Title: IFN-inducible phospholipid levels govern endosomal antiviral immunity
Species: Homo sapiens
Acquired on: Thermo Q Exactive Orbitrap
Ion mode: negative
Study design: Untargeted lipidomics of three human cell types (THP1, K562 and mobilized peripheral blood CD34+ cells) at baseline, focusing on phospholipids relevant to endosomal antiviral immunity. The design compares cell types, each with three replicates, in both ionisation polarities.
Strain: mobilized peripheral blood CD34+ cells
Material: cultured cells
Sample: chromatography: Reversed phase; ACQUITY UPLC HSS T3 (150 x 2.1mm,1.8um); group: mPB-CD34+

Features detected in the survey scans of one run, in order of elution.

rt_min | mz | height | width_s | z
0.53 | 150.0668 | 4.7e4 | 56 | -
0.86 | 342.0457 | 4.0e4 | 6 | -
0.90 | 565.0502 | 3.8e5 | 7 | 1
0.90 | 606.0771 | 3.6e5 | 8 | 1
0.90 | 558.0668 | 3.0e5 | 7 | 1
0.90 | 667.0676 | 5.8e4 | 7 | 1
0.92 | 442.9996 | 2.4e5 | 4 | -
0.95 | 305.0701 | 1.4e5 | 9 | 2
0.95 | 445.0548 | 7.6e4 | 6 | -
0.95 | 153.1029 | 4.0e4 | 11 | -
0.98 | 196.8948 | 3.1e6 | 7 | -
0.98 | 343.0737 | 2.3e6 | 7 | 1
0.98 | 174.0406 | 2.2e6 | 5 | 1
0.98 | 178.8840 | 1.8e6 | 7 | -
0.98 | 320.0635 | 1.0e6 | 5 | 1
0.98 | 611.1471 | 8.5e5 | 6 | 1
0.98 | 302.0529 | 8.4e5 | 5 | 1
0.98 | 426.0239 | 5.8e5 | 5 | 1
0.98 | 346.0571 | 5.2e5 | 5 | 1
0.98 | 402.9964 | 3.9e5 | 5 | 1
0.98 | 323.0298 | 3.0e5 | 5 | -
0.98 | 240.0519 | 2.7e5 | 5 | 1
0.98 | 259.0233 | 2.3e5 | 5 | -
0.98 | 179.8842 | 2.2e5 | 5 | -
0.98 | 447.8196 | 2.2e5 | 5 | -
0.98 | 299.0837 | 1.8e5 | 7 | 1
0.98 | 505.9902 | 1.6e5 | 5 | -
0.98 | 238.9424 | 1.5e5 | 5 | -
0.98 | 166.9748 | 1.5e5 | 5 | -
0.98 | 161.0451 | 1.4e5 | 5 | -
0.98 | 150.0119 | 1.3e5 | 4 | -
0.98 | 285.0739 | 1.0e5 | 5 | -
0.98 | 362.0522 | 1.0e5 | 5 | -
0.98 | 242.8604 | 9.0e4 | 5 | -
0.98 | 303.0846 | 8.3e4 | 5 | -
0.98 | 173.0089 | 7.2e4 | 6 | -
0.98 | 362.1041 | 6.3e4 | 5 | -
0.98 | 284.0422 | 6.2e4 | 5 | -
0.98 | 425.0823 | 6.1e4 | 5 | -
0.98 | 333.0605 | 5.0e4 | 5 | -
0.98 | 300.0501 | 4.6e4 | 5 | -
0.98 | 188.0563 | 4.2e4 | 6 | -
1.00 | 194.9464 | 3.5e7 | 5 | -
1.00 | 176.9356 | 2.8e7 | 5 | -
1.00 | 441.0508 | 3.5e6 | 4 | 1
1.00 | 191.0197 | 2.5e6 | 4 | 1
1.00 | 158.9249 | 2.4e6 | 5 | -
1.00 | 331.0730 | 1.2e6 | 5 | -
1.00 | 314.9066 | 5.9e5 | 7 | -
1.00 | 197.8949 | 3.4e5 | 5 | -
1.00 | 184.9855 | 3.1e5 | 5 | -
1.00 | 272.0899 | 3.1e5 | 4 | -
1.00 | 245.0439 | 1.9e5 | 5 | -
1.00 | 308.0999 | 1.8e5 | 4 | -
1.00 | 306.0777 | 1.6e5 | 5 | -
1.00 | 173.0817 | 1.0e5 | 5 | -
1.00 | 198.8932 | 7.9e4 | 5 | -
1.00 | 482.9632 | 7.8e4 | 5 | -
1.00 | 174.8607 | 7.8e4 | 6 | -
1.00 | 239.8608 | 5.8e4 | 5 | -
1.00 | 179.8601 | 4.2e4 | 6 | -
1.00 | 255.0933 | 4.1e4 | 7 | -
1.02 | 237.0920 | 5.3e6 | 5 | -
1.04 | 154.9277 | 6.4e6 | 4 | -
1.04 | 156.9248 | 2.3e6 | 4 | -
1.06 | 258.9142 | 1.7e6 | 4 | -
1.06 | 176.9277 | 3.2e5 | 8 | -
1.08 | 362.9831 | 1.4e7 | 6 | 1
1.08 | 280.9797 | 7.7e6 | 6 | 1
1.08 | 338.9385 | 4.4e6 | 5 | -
1.08 | 348.9673 | 4.1e6 | 5 | -
1.08 | 502.9456 | 4.1e6 | 4 | -
1.08 | 420.9421 | 3.9e6 | 4 | -
1.08 | 430.9706 | 3.7e6 | 5 | -
1.08 | 584.9489 | 3.7e6 | 4 | -
1.08 | 666.9525 | 3.2e6 | 4 | -
1.08 | 340.9354 | 3.0e6 | 5 | -
1.08 | 422.9391 | 2.4e6 | 4 | -
1.08 | 504.9429 | 2.4e6 | 4 | -
1.08 | 748.9559 | 2.4e6 | 5 | -
1.08 | 266.9640 | 2.1e6 | 5 | -
1.08 | 668.9510 | 2.1e6 | 4 | -
1.08 | 198.9755 | 2.1e6 | 6 | -
1.08 | 586.9464 | 2.0e6 | 4 | -
1.08 | 652.9371 | 1.7e6 | 4 | -
1.08 | 570.9331 | 1.5e6 | 4 | -
1.08 | 750.9532 | 1.5e6 | 5 | -
1.08 | 734.9405 | 1.4e6 | 4 | -
1.08 | 350.9641 | 1.3e6 | 4 | -
1.08 | 644.9063 | 1.3e6 | 5 | -
1.08 | 340.9181 | 1.3e6 | 5 | -
1.08 | 504.9245 | 9.0e5 | 4 | -
1.08 | 498.9584 | 8.3e5 | 6 | -
1.08 | 200.9725 | 7.8e5 | 4 | -
1.08 | 268.9610 | 6.7e5 | 5 | -
1.08 | 416.9552 | 5.6e5 | 5 | -
1.08 | 334.9519 | 4.7e5 | 6 | -
1.10 | 444.9864 | 1.2e7 | 5 | 1
1.10 | 526.9898 | 1.1e7 | 5 | 1
1.10 | 608.9934 | 9.2e6 | 6 | 1
1.10 | 690.9968 | 7.9e6 | 6 | 1
1.10 | 773.0003 | 5.8e6 | 6 | 1
1.10 | 855.0037 | 4.0e6 | 5 | 1
1.10 | 512.9741 | 3.9e6 | 5 | -
1.10 | 594.9776 | 3.9e6 | 6 | -
1.10 | 676.9811 | 3.5e6 | 8 | 1
1.10 | 758.9845 | 2.7e6 | 6 | -
1.10 | 840.9877 | 2.4e6 | 5 | 1
1.10 | 446.9656 | 2.1e6 | 12 | -
1.10 | 922.9916 | 1.7e6 | 6 | 1
1.10 | 624.9673 | 1.4e6 | 6 | -
1.10 | 542.9638 | 1.3e6 | 6 | -
1.10 | 514.9716 | 1.2e6 | 5 | -
1.10 | 596.9757 | 1.1e6 | 6 | -
1.10 | 760.9820 | 1.1e6 | 5 | -
1.10 | 432.9677 | 1.1e6 | 5 | -
1.10 | 460.9604 | 9.4e5 | 6 | -
1.10 | 580.9619 | 7.9e5 | 9 | -
1.10 | 744.9689 | 7.4e5 | 6 | -
1.10 | 826.9721 | 6.5e5 | 6 | -
1.10 | 908.9739 | 6.3e5 | 6 | -
1.10 | 864.9494 | 5.6e5 | 9 | -
1.10 | 1021.0105 | 5.6e5 | 5 | -
1.10 | 774.9581 | 5.2e5 | 8 | -
1.10 | 528.9477 | 4.3e5 | 8 | -
1.12 | 387.0275 | 6.4e7 | 8 | 1
1.12 | 469.0307 | 5.4e7 | 8 | 1
1.12 | 551.0342 | 4.7e7 | 6 | 1
1.12 | 305.0241 | 4.5e7 | 9 | 1
1.12 | 633.0377 | 3.5e7 | 6 | 1
1.12 | 715.0412 | 2.8e7 | 6 | 1
1.12 | 223.0202 | 1.9e7 | 9 | 1
1.12 | 537.0185 | 1.8e7 | 8 | 1
1.12 | 373.0117 | 1.8e7 | 9 | 1
1.12 | 455.0152 | 1.8e7 | 9 | 1
1.12 | 619.0220 | 1.6e7 | 8 | 1
1.12 | 797.0447 | 1.5e7 | 6 | 1
1.12 | 701.0255 | 1.3e7 | 8 | 1
1.12 | 291.0085 | 1.1e7 | 10 | 1
1.12 | 783.0290 | 8.3e6 | 8 | 1
1.12 | 961.0514 | 6.3e6 | 6 | 1
1.12 | 209.0044 | 3.6e6 | 10 | -
1.12 | 523.0028 | 3.4e6 | 9 | 1
1.12 | 440.9994 | 2.7e6 | 10 | -
1.12 | 937.0074 | 2.7e6 | 5 | 1
1.12 | 1019.0107 | 1.5e6 | 6 | -
1.12 | 276.9926 | 1.5e6 | 12 | -
1.12 | 706.9707 | 1.5e6 | 6 | -
1.12 | 788.9742 | 1.3e6 | 6 | -
1.12 | 1004.9947 | 1.2e6 | 6 | -
1.12 | 1101.0142 | 1.1e6 | 5 | -
1.12 | 870.9777 | 9.4e5 | 6 | -
1.12 | 952.9804 | 8.7e5 | 6 | -
1.12 | 1034.9826 | 7.9e5 | 4 | -
1.12 | 708.9708 | 6.9e5 | 5 | -
1.12 | 692.9531 | 5.6e5 | 5 | -
1.12 | 856.9613 | 5.5e5 | 6 | -
1.12 | 790.9724 | 5.2e5 | 6 | -
1.12 | 1183.0155 | 5.0e5 | 5 | -
1.12 | 626.9670 | 4.8e5 | 6 | -
1.12 | 938.9619 | 4.5e5 | 5 | -
1.12 | 872.9758 | 4.4e5 | 5 | -
1.12 | 544.9615 | 3.7e5 | 6 | -
1.12 | 610.9507 | 3.7e5 | 8 | -
1.12 | 1036.9834 | 2.6e5 | 5 | -
1.12 | 776.9570 | 2.5e5 | 5 | -
1.12 | 970.9978 | 2.5e5 | 5 | -
1.12 | 1053.0034 | 2.4e5 | 5 | -
1.12 | 990.9755 | 2.4e5 | 8 | -
1.12 | 169.3013 | 2.2e5 | 8 | -
1.12 | 819.0160 | 2.0e5 | 5 | -
1.15 | 879.0482 | 9.9e6 | 6 | 1
1.15 | 567.0082 | 6.7e6 | 8 | 1
1.15 | 649.0118 | 6.3e6 | 8 | 1
1.15 | 865.0323 | 6.0e6 | 8 | 1
1.15 | 731.0151 | 5.8e6 | 6 | 1
1.15 | 485.0048 | 5.4e6 | 8 | 1
1.15 | 947.0356 | 4.0e6 | 6 | 1
1.15 | 813.0187 | 3.9e6 | 6 | 1
1.15 | 403.0013 | 3.8e6 | 8 | 1
1.15 | 605.0064 | 3.3e6 | 9 | 1
1.15 | 716.9993 | 3.0e6 | 7 | 1
1.15 | 687.0097 | 3.0e6 | 9 | 1
1.15 | 895.0224 | 2.9e6 | 5 | 1
1.15 | 634.9962 | 2.9e6 | 8 | 1
1.15 | 552.9927 | 2.7e6 | 8 | 1
1.15 | 1043.0548 | 2.7e6 | 6 | 1
1.15 | 1029.0394 | 2.5e6 | 6 | 1
1.15 | 358.9962 | 2.3e6 | 12 | 1
1.15 | 799.0028 | 2.2e6 | 7 | 1
1.15 | 769.0132 | 2.2e6 | 8 | 1
1.15 | 977.0254 | 1.9e6 | 5 | -
1.15 | 881.0061 | 1.9e6 | 7 | 1
1.15 | 470.9891 | 1.9e6 | 9 | 1
1.15 | 851.0165 | 1.6e6 | 8 | 1
1.15 | 320.9980 | 1.5e6 | 8 | -
1.15 | 1125.0586 | 1.4e6 | 6 | 1
1.15 | 933.0199 | 1.2e6 | 7 | 1
1.15 | 1111.0424 | 1.2e6 | 5 | -
1.15 | 963.0095 | 1.1e6 | 7 | 1
